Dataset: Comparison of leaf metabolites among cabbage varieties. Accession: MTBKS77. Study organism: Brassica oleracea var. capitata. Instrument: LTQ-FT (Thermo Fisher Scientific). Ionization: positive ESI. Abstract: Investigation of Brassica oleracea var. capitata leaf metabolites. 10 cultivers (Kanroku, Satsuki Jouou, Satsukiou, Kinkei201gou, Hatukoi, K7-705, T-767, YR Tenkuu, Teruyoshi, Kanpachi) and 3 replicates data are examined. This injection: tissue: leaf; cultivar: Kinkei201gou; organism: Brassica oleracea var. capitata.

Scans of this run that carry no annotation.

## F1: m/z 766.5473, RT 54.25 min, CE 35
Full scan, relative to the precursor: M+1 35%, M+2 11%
587.4646 , 100 | 653.7145 , 18 | 654.5628 , 15 | 569.5380 , 10 | 731.4196 , 9 | 748.3860 , 7 | 655.3040 , 5 | 475.7274 , 5 | 720.0438 , 5 | 335.3231 , 4 | 693.3316 , 4 | 308.8929 , 4 | 513.6210 , 4 | 443.1493 , 3 | 431.2789 , 3 | 489.3622 , 3 | 739.3290 , 3 | 563.4665 , 3 | 603.5527 , 3

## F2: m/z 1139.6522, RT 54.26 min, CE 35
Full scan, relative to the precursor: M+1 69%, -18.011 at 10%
1081.5603 , 100 | 1121.6013 , 41 | 1010.4595 , 5 | 1053.5444 , 3

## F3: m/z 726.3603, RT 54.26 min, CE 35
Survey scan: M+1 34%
596.4509 , 100 | 613.4875 , 97 | 694.6655 , 73 | 612.3124 , 64 | 708.2618 , 60 | 329.3604 , 57 | 586.7349 , 50 | 459.3058 , 46 | 631.6108 , 42 | 592.6217 , 39 | 501.7084 , 37 | 679.9160 , 34 | 670.3510 , 33 | 531.2647 , 32 | 623.6658 , 29 | 283.3209 , 27 | 227.2599 , 25 | 461.1909 , 24 | 577.5698 , 23 | 340.0032 , 21 | 499.3604 , 19 | 351.3380 , 19

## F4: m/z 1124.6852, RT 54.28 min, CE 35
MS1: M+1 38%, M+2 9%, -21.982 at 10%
1065.6898 , 100 | 1066.6589 , 90 | 1105.6890 , 24 | 1106.6628 , 22 | 994.5554 , 8 | 995.6301 , 7 | 1096.7234 , 4 | 1095.6047 , 4 | 1038.6671 , 4 | 1037.6953 , 3

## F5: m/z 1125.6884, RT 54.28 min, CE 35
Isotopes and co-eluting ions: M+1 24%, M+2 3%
1067.6550 , 100 | 1066.7085 , 57 | 1107.6749 , 26 | 1106.6973 , 12 | 995.5867 , 6 | 996.6587 , 5 | 1065.6968 , 5 | 1039.5140 , 4 | 1097.7012 , 3

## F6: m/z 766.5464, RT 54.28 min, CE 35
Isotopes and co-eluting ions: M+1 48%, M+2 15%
587.4161 , 100 | 731.2214 , 11 | 654.5544 , 11 | 309.3320 , 11 | 569.4892 , 10 | 389.0927 , 9 | 595.4108 , 8 | 541.4943 , 7 | 486.8417 , 7 | 734.3857 , 6 | 653.7840 , 6 | 275.2041 , 6 | 403.4073 , 6 | 412.1165 , 5 | 323.1120 , 5 | 668.5593 , 4 | 747.1563 , 4 | 713.1109 , 4 | 731.8329 , 4 | 317.3712 , 3 | 616.4496 , 3 | 646.4019 , 3

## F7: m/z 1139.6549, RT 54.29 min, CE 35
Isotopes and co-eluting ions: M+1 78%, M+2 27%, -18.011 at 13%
1081.6287 , 100 | 1121.6088 , 36 | 1053.6145 , 3 | 1010.5554 , 3

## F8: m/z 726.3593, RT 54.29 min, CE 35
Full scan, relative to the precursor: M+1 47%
707.5322 , 100 | 708.3155 , 93 | 614.5319 , 79 | 613.4984 , 76 | 559.0013 , 61 | 595.8101 , 56 | 665.7047 , 37 | 589.9820 , 34 | 539.4689 , 30 | 535.5629 , 26 | 592.6322 , 24 | 233.8751 , 22 | 363.7523 , 20 | 545.6448 , 20 | 671.2018 , 18 | 641.4760 , 17 | 352.0770 , 17 | 627.5634 , 16 | 596.4905 , 16 | 597.6900 , 15 | 450.3223 , 14 | 476.9090 , 13

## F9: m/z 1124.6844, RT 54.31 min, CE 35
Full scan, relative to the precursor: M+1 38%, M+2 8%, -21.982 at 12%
1066.6072 , 100 | 1065.6277 , 73 | 1106.6277 , 26 | 1105.6438 , 18 | 995.5588 , 6 | 994.4874 , 6 | 1038.6379 , 4 | 1096.6853 , 4

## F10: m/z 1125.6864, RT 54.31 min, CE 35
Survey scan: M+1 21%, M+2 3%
1066.6238 , 100 | 1067.7354 , 90 | 1107.6654 , 27 | 1106.6423 , 21 | 995.6898 , 8 | 996.7483 , 7 | 1097.7006 , 4 | 1096.6359 , 4 | 1039.6293 , 3

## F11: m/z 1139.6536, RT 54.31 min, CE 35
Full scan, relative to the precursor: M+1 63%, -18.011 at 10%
1081.5920 , 100 | 1121.6404 , 43

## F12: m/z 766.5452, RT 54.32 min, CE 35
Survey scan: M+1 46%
587.4737 , 100 | 654.3228 , 26 | 656.3525 , 12 | 569.3779 , 11 | 637.5542 , 11 | 731.4206 , 9 | 541.4443 , 9 | 668.5446 , 8 | 513.7582 , 8 | 655.2133 , 7 | 626.4689 , 7 | 623.5270 , 6 | 437.5034 , 5 | 734.4405 , 5 | 672.3255 , 4 | 255.1236 , 4 | 620.4338 , 4 | 748.4194 , 3 | 568.5633 , 3 | 432.3324 , 3 | 719.1689 , 3 | 627.4523 , 3

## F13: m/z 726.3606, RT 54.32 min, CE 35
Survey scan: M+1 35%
707.9030 , 100 | 627.4144 , 86 | 613.2505 , 79 | 469.2337 , 75 | 580.2607 , 73 | 441.4224 , 58 | 596.3492 , 43 | 611.6254 , 39 | 708.6276 , 36 | 597.8364 , 35 | 361.2610 , 35 | 385.3098 , 30 | 514.7254 , 29 | 654.4756 , 29 | 591.6281 , 28 | 699.1874 , 27 | 685.6747 , 26 | 510.3380 , 25 | 568.5257 , 25 | 614.2896 , 25 | 461.5380 , 24 | 381.2776 , 24

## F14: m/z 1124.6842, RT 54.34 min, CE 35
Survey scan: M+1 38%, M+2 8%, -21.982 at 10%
1066.6163 , 100 | 1065.6143 , 84 | 1106.6219 , 25 | 1105.6528 , 19 | 995.6658 , 7 | 994.6022 , 6 | 1096.6396 , 4 | 1095.6312 , 4 | 1038.6586 , 4 | 1037.6426 , 3

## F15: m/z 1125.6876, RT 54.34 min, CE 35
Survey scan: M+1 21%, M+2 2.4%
1066.5432 , 100 | 1067.6274 , 77 | 1107.7102 , 22 | 1106.6296 , 22 | 995.6364 , 7 | 1096.6261 , 4 | 996.6262 , 4 | 1038.6416 , 3

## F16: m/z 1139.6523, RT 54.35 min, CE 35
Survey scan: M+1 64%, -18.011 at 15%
1081.6097 , 100 | 1121.6094 , 41 | 1080.9622 , 6 | 1010.5359 , 5 | 1053.6722 , 4

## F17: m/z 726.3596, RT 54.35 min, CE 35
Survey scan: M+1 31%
708.1540 , 100 | 613.5494 , 56 | 707.2634 , 45 | 614.4274 , 39 | 627.6005 , 29 | 499.3236 , 24 | 518.5518 , 20 | 431.3113 , 20 | 655.4390 , 19 | 390.0990 , 19 | 595.4897 , 17 | 470.3827 , 17 | 596.2224 , 15 | 363.1237 , 15 | 261.2216 , 14 | 444.3597 , 13 | 366.7723 , 13 | 254.9871 , 13 | 606.2344 , 13 | 695.4965 , 13 | 371.4065 , 12 | 481.2191 , 11

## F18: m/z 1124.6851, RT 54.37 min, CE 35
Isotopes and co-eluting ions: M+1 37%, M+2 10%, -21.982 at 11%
1065.6400 , 100 | 1066.6230 , 78 | 1105.6375 , 21 | 1106.6403 , 19 | 994.5349 , 8 | 995.5503 , 6 | 1095.6382 , 4

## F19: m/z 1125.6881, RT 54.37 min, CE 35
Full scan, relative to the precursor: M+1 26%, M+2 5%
1067.6570 , 100 | 1066.6525 , 79 | 1107.6495 , 28 | 1106.5809 , 21 | 1065.9481 , 14 | 996.6248 , 7 | 995.6069 , 6 | 1097.7610 , 4 | 1039.6639 , 4 | 1096.6505 , 3 | 1038.6736 , 3

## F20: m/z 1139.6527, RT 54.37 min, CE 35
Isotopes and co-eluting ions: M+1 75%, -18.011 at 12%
1081.5879 , 100 | 1121.6339 , 35 | 1010.6107 , 4 | 1053.5160 , 3 | 1111.7371 , 3

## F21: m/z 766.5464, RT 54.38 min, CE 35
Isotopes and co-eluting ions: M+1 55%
587.4449 , 100 | 569.3774 , 20 | 654.4208 , 17 | 748.4598 , 14 | 656.3780 , 13 | 623.4946 , 11 | 669.3041 , 8 | 641.5015 , 7 | 626.4044 , 7 | 655.3948 , 7 | 541.3189 , 7 | 601.4920 , 7 | 731.1840 , 6 | 672.4100 , 6 | 553.1459 , 6 | 749.3500 , 6 | 540.4171 , 6 | 677.5938 , 5 | 739.3537 , 5 | 559.3172 , 5 | 620.8349 , 5 | 681.6104 , 5

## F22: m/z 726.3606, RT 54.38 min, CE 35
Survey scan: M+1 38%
613.5040 , 100 | 708.1382 , 92 | 654.1788 , 51 | 708.7994 , 50 | 639.3568 , 48 | 448.3174 , 45 | 679.4224 , 40 | 628.7649 , 36 | 596.7299 , 33 | 507.5698 , 32 | 614.8380 , 31 | 349.4119 , 29 | 499.3571 , 29 | 611.6418 , 29 | 609.5245 , 26 | 542.3886 , 25 | 625.4349 , 24 | 469.9277 , 20 | 653.3162 , 20 | 710.8973 , 17 | 252.0318 , 17 | 580.9439 , 17

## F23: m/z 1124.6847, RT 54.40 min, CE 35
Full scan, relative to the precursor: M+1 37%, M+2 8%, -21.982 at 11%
1065.6820 , 100 | 1066.6343 , 87 | 1105.6750 , 24 | 1106.6299 , 21 | 994.6284 , 8 | 995.5947 , 5 | 1095.6697 , 4 | 1038.6520 , 4 | 1037.6403 , 4

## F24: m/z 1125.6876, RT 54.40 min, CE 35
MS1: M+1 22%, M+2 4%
1067.6492 , 100 | 1066.7518 , 66 | 1107.6790 , 25 | 1106.6718 , 17 | 1066.0558 , 11 | 995.5120 , 7 | 996.7023 , 6 | 1039.6904 , 3 | 1097.7891 , 3

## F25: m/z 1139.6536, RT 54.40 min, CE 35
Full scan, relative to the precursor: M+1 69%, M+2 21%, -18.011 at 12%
1081.6064 , 100 | 1121.6259 , 39 | 1010.5359 , 5 | 1111.5720 , 3

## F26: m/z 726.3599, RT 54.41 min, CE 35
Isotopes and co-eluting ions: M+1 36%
613.2065 , 100 | 627.2122 , 79 | 507.4697 , 42 | 636.5114 , 42 | 341.4032 , 40 | 545.1528 , 37 | 708.5341 , 33 | 559.4053 , 31 | 413.0964 , 30 | 337.4153 , 28 | 447.2427 , 28 | 563.7663 , 27 | 595.9706 , 25 | 353.2862 , 19 | 676.3289 , 16 | 596.6499 , 16 | 707.5833 , 14 | 362.2952 , 12 | 335.2761 , 11 | 614.8680 , 10 | 498.0259 , 8 | 709.9119 , 8

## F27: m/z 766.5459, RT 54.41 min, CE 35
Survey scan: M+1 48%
587.4121 , 100 | 748.4819 , 31 | 653.3351 , 13 | 730.8871 , 12 | 569.3790 , 10 | 654.5561 , 9 | 513.2529 , 8 | 541.2764 , 8 | 681.2221 , 8 | 610.2519 , 7 | 439.4317 , 6 | 749.4156 , 6 | 680.1202 , 6 | 491.1682 , 5 | 623.4909 , 5 | 540.5724 , 5 | 400.9332 , 5 | 656.6094 , 5 | 723.5734 , 5 | 734.7195 , 5 | 655.4788 , 4 | 415.0295 , 4

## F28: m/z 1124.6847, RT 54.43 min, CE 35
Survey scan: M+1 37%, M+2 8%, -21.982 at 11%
1066.6086 , 100 | 1065.6294 , 65 | 1106.6143 , 28 | 1105.6647 , 15 | 994.5920 , 6 | 995.6675 , 6 | 1038.6281 , 5 | 1096.7623 , 3

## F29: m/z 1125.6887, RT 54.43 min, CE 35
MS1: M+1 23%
1067.6522 , 100 | 1066.6021 , 59 | 1107.7253 , 26 | 1106.8195 , 14 | 996.6697 , 6 | 995.5333 , 5 | 1039.6475 , 4 | 1097.8020 , 4

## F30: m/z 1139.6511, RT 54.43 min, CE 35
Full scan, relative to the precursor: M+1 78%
1081.6072 , 100 | 1121.6315 , 39 | 1010.6051 , 5 | 1053.5757 , 4 | 1080.5923 , 3
